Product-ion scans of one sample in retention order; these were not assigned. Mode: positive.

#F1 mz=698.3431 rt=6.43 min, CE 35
strong (>30%): 294.1726 311.2959 323.8842 362.4491 456.8687 535.4417 670.0402

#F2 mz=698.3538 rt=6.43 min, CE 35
strong (>30%): 173.4635
medium (5-30%): 86.1870 90.1396 103.3091 138.7424 154.3708 164.5641 173.4541 332.4835 483.1818

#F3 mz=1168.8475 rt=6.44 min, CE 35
strong (>30%): 120.9905 129.1083 133.0856 406.6664 546.4116 552.7054 991.6926 1090.8812 1152.8242

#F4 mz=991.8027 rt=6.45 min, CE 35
strong (>30%): 102.8685 104.1067 108.1187 113.1070 277.2159 290.0063 308.8450 368.1875 537.7776 616.4987 801.7574 837.6636

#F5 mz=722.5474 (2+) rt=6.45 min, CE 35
strong (>30%): 184.0730 502.4984 520.5086 693.5123 722.5476 865.5125
medium (5-30%): 173.4640 185.0763 264.2683 280.2631 346.0126 418.2037 462.7979 503.5012 521.5115 652.4374 653.4411 682.4468 683.4513 693.0109 806.4401 866.5153
weak (<5%): 173.4549 281.2665 304.9495 444.2184 463.2984 638.4213

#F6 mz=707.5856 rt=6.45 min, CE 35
strong (>30%): 184.0744 185.0779 186.0790
medium (5-30%): 86.0968 87.1002 125.0005 187.0821 707.5924
weak (<5%): 127.0047 188.0829

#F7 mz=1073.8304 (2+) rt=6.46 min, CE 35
strong (>30%): 173.4570 502.4982 520.5079 722.5474 723.0487 865.5130 1073.8293
medium (5-30%): 173.4666 184.0730 198.0887 264.2687 280.2633 346.0131 462.7988 503.5021 521.5115 638.4188 652.4383 682.4473 683.4528 693.5114 723.5543 806.4384 814.5779 866.5172 1918.5737
weak (<5%): 403.2882 463.2981

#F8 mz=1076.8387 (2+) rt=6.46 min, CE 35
strong (>30%): 542.4899 666.4821 725.5557 726.5587
medium (5-30%): 173.4580 543.4933 667.4858 1428.1183 1429.1240
weak (<5%): 502.4981 727.5644

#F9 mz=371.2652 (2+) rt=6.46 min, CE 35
strong (>30%): 264.2679 362.2586 371.2647
medium (5-30%): 129.0545 147.0646 147.3587 173.4631 180.9570 184.0728 198.9673 216.9777 240.0302 258.0400 268.2627 362.7602 418.2038 540.4449
weak (<5%): 86.0962 104.1066 129.5242 138.5292 147.3486 147.3690 147.3785 162.9456 172.9512 239.1421 600.6694

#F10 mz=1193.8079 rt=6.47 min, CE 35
strong (>30%): 259.1690 260.1721
medium (5-30%): 203.1064 280.7242 542.4899 666.4818 725.5543 829.2349
weak (<5%): 115.9447 184.0731 196.8464

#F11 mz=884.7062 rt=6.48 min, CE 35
strong (>30%): 121.8566 133.0858 165.0182 170.8094 227.2000 230.1333 272.7262 339.6991 480.6775 557.4698 592.9679 684.7363

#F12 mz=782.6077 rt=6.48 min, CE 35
strong (>30%): 184.0731
medium (5-30%): 86.0962 124.9996

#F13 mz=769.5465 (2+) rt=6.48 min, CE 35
strong (>30%): 133.0856 173.4614 177.1119
medium (5-30%): 131.0698 193.1150 199.1258 221.1384 245.4442 341.3411 385.3667 454.3606 455.3697 564.9402 761.5344 769.5477 1093.6768 1168.8439
weak (<5%): 134.8629

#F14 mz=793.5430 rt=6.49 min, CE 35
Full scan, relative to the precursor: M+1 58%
strong (>30%): 542.4904 666.4824 725.5557
medium (5-30%): 146.9814
weak (<5%): 86.0961 89.0594 133.0855

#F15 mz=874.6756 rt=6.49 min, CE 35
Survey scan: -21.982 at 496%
strong (>30%): 95.0851 102.9429 115.1035 116.1066 144.9545 159.9818 161.8838 170.8851 194.7992 277.2163 303.2248 330.8139 390.3575 799.4479

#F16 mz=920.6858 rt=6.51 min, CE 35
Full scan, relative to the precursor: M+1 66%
strong (>30%): 133.0857 231.7973 287.2941 320.8353 340.3055 399.9763 556.0681 597.5839 638.8358 725.5566

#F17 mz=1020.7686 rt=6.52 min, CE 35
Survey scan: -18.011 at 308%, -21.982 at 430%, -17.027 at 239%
strong (>30%): 139.1171 212.1442 218.1394 227.0182 282.0947 292.0901 336.0984 339.2915 362.8615 402.0372 615.4958 631.4935 796.1630 807.0639 911.0502 1020.7590

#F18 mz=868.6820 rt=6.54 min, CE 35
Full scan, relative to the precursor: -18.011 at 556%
strong (>30%): 90.0717 91.9534 95.0854 104.9559 106.8461 134.1418 173.7878 208.7787 280.0294 362.2093 397.4191 467.3748 760.1291

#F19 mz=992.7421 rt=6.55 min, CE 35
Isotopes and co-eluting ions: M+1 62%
strong (>30%): 133.0857 150.8498 172.9063 186.2247 452.1579 470.2708 493.3869
medium (5-30%): 104.1103 121.0339 124.8633 135.0476 154.8888

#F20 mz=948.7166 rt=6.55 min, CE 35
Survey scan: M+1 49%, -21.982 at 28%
strong (>30%): 133.0857 177.1118 563.7330 868.7097 932.6918
medium (5-30%): 110.0103 112.9667 126.9200 185.0693 215.2241 746.5221

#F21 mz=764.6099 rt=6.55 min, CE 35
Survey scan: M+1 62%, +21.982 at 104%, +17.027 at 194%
strong (>30%): 87.0745 138.0827 227.2000 283.2634
medium (5-30%): 86.0686

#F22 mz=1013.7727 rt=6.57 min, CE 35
strong (>30%): 124.1499 165.0725 280.7014 327.7233 386.1040 521.8222 573.1285 976.6146

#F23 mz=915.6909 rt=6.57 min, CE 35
strong (>30%): 915.6819
medium (5-30%): 93.9026 99.1362 111.0914 126.9049 150.9818 253.8724 303.1892 528.0756 567.0786 599.1325 618.0132 861.1710

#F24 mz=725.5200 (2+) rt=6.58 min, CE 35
strong (>30%): 133.0856 173.4612 177.1119 542.4902 666.4823
medium (5-30%): 160.1176 179.6932 191.1737 199.1252 212.9769 221.1379 265.1648 309.1894 334.6550 341.3413 348.7933 353.2147 363.0631 385.3683 419.5925 480.1917 543.4960 624.3891 667.4857 717.5082 791.2798 1080.7878 1168.8495

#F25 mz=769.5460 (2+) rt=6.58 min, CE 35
strong (>30%): 133.0856 173.4606 177.1119
medium (5-30%): 130.8992 131.0697 161.1168 161.7491 163.6458 179.3537 189.5098 221.1379 243.1502 245.4629 309.1891 341.3419 342.3454 353.2186 385.3666 400.5364 488.4097 761.5370 767.1050 769.5469 850.3671 916.5767 1168.8467 1300.9324 1344.9552

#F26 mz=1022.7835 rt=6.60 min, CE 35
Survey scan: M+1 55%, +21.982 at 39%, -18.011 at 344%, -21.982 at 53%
strong (>30%): 107.0855 124.0807 143.0858 192.1458 275.2009 276.7529 277.2161 281.6960 493.3883 605.1057 860.5638
medium (5-30%): 109.1009 111.0801

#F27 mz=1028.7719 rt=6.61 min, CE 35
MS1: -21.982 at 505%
strong (>30%): 104.9786 105.0113 116.9264 130.0041 145.0877 155.1532 158.9717 258.8504 335.9431 343.7615 354.9514 446.7505

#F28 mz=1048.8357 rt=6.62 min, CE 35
strong (>30%): 110.0039 124.1153 127.1554 135.0510 135.9023 137.8630 235.1039 285.8552 313.9579 493.3868 500.4870 526.8832 533.4215 662.5455 664.1609 682.7047 726.3127

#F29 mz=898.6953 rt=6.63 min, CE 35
strong (>30%): 94.9131 95.0854 103.1182 111.0911 160.1957 192.0762 218.8743 259.8193 322.7333 379.1991 569.8829

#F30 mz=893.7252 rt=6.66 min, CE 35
strong (>30%): 142.8215 144.1828 203.8093 293.2986 450.7174 506.3539 530.1940 686.5218 873.8939

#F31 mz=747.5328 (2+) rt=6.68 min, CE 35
strong (>30%): 133.0856 173.4594 177.1118 730.5367
medium (5-30%): 134.0888 147.3424 147.3530 147.3625 147.3733 221.1378 243.1510 243.5573 265.1639 309.1898 341.3407 385.3664 427.6805 487.3948 495.9425 529.0549 578.0796 739.0175 828.5121 961.6022 1065.2574 1137.6959 1257.9117 1388.3956

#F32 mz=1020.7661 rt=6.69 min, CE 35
strong (>30%): 107.0854 109.1012 116.0510 119.0853 177.1274 207.9619 233.0005 235.2674 291.3321 293.2115 545.3830 582.4987 587.6730 631.4916 698.4011 1020.7696

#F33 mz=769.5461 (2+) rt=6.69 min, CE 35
strong (>30%): 133.0855 173.4598 177.1117 221.1382
medium (5-30%): 131.0704 136.1680 147.9719 153.9618 161.8924 199.1248 221.1550 251.6643 265.1638 341.3406 353.2178 385.3688 397.2424 761.0421 761.5379 769.5447 1004.6188 1005.6241 1036.7582 1048.6487 1257.8977 1300.9301 1372.1564 1405.4111

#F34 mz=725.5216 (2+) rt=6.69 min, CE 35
strong (>30%): 133.0856 173.4598 177.1118
medium (5-30%): 131.0697 134.0892 147.3478 147.3589 147.3683 147.3768 199.1251 221.1381 259.6620 265.1641 327.2001 341.3403 345.7016 355.7917 397.2448 443.9876 542.4901 619.9583 666.4794 717.5082 855.5094 1212.8822 1257.8972 1258.9342 1333.1400

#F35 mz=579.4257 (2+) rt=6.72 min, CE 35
strong (>30%): 133.0855 147.3579 173.4570 177.1119
medium (5-30%): 134.0888 147.3388 147.3681 147.3771 173.4665 221.1380 227.3921 256.3790 313.3098 348.9016 357.3374 377.6342 386.2109 395.4069 443.5974 450.7796 456.0685 456.8854 463.6490 472.0974 595.4506 726.3680 743.1591 806.2868

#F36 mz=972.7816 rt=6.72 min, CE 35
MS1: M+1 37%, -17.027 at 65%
strong (>30%): 611.4640 613.4832 615.4965 891.7048
medium (5-30%): 97.0564 106.8729 109.1008 113.8720 116.9593 127.9216 174.9889 277.2167 296.0065 393.0245 529.3876 531.4006 575.5037 597.4867 605.2557 609.4487 627.4608 666.1092 729.9821 756.1602 873.6927

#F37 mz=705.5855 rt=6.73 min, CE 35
strong (>30%): 184.0744
medium (5-30%): 86.0968 125.0005 705.5949

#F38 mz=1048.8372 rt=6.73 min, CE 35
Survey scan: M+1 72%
strong (>30%): 147.1173 162.0492 208.0936 302.1220 327.7101 333.0060 382.1432 396.2880 422.0174 557.0320 631.4918 730.0789

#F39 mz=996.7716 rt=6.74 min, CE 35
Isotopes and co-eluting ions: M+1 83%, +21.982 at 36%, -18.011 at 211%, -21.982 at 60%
strong (>30%): 105.0695 107.0848 109.1009 115.0229 277.2157 349.8352 419.8228 467.3721 493.3865 888.4512

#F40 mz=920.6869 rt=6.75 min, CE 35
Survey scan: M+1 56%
strong (>30%): 103.0773 121.0474 133.0859 136.0827 139.1018 143.0042 177.1124 189.0431 198.9169 234.8741 271.8044 289.2849 488.3758 613.5430 727.5732 754.6013

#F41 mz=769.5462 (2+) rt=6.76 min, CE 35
strong (>30%): 133.0856 173.4570 173.4667 177.1119 221.1382
medium (5-30%): 134.6326 139.8894 175.0965 199.1251 229.6515 255.8512 309.1900 313.7794 336.6436 341.3410 354.5673 361.2854 385.3689 399.8163 432.8691 478.3596 610.5023 679.7748 769.5441 859.6473 878.1583

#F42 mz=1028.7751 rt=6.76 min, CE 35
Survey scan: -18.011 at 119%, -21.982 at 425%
strong (>30%): 1028.7780
medium (5-30%): 105.9803 121.8955 130.8813 253.8959 300.3232 312.6718 317.9375 686.3850 949.1728 972.8022 1021.4020

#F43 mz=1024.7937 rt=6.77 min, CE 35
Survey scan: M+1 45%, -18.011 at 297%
strong (>30%): 113.0465 121.1010 129.9318 132.8309 150.9756 201.7993 289.2165 563.8685 590.4269 671.7658 953.1130

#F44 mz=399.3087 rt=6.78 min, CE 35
strong (>30%): 399.3085
medium (5-30%): 151.9875 309.2528 320.2723 327.3799 357.1117 358.1040

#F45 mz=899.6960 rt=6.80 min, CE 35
strong (>30%): 899.6865
medium (5-30%): 93.8929 109.1012 139.0392 161.8863 194.1207 207.7756 379.8873 502.9050 508.2688 689.3969

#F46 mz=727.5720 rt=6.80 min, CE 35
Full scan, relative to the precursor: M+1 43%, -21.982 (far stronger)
strong (>30%): 544.5104 668.5040 727.5777
medium (5-30%): 86.0968 146.9826 522.5284
weak (<5%): 89.0602

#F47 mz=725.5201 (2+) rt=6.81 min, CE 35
strong (>30%): 133.0855 173.4590
medium (5-30%): 177.1118 188.7254 219.1224 221.1378 229.6521 265.1638 269.3485 341.3411 385.3682 525.9185 571.7443 632.1969 717.0073 725.5129 856.5106 992.7208
weak (<5%): 124.4662 124.9281 152.2416

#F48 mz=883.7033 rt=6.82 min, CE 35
strong (>30%): 95.0852 109.1009 181.9632 192.2339 227.2005 330.0902 802.1537 866.5247

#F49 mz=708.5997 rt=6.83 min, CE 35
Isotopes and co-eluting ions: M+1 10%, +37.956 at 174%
strong (>30%): 184.0731 185.0765 495.2658 663.4526
medium (5-30%): 86.0962 124.9996 186.0775 227.2002 327.0780 383.1409 439.2031 551.3273 607.3901 708.5991
weak (<5%): 87.0996 89.0595 187.0806

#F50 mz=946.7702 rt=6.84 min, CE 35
strong (>30%): 121.1010 131.0854 133.0856 135.1163 217.1140 277.2171 313.3582 339.6642 365.2621 397.6958 410.9747 589.4802 611.4667 615.4987 625.5674 779.6187 865.6895 875.7150 893.7184
medium (5-30%): 95.0854 179.1425

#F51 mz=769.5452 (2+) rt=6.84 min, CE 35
strong (>30%): 133.0857 147.3591 173.4553 173.4647 177.1119
medium (5-30%): 147.3308 147.3397 147.3485 147.3686 147.3790 175.1217 205.0604 211.1618 235.7687 334.6276 343.9980 385.3713 441.2015 534.2424 754.8616 826.9611 1196.1364 1300.9331

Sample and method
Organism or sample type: Homo sapiens
Instrument: Obitrap ID-X Tribrid
Method: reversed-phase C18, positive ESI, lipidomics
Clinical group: deceased body donor
Time: 2-10 days (fresh, pre-placement)
Decomposition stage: Fresh
Material: tibial bone
Dataset: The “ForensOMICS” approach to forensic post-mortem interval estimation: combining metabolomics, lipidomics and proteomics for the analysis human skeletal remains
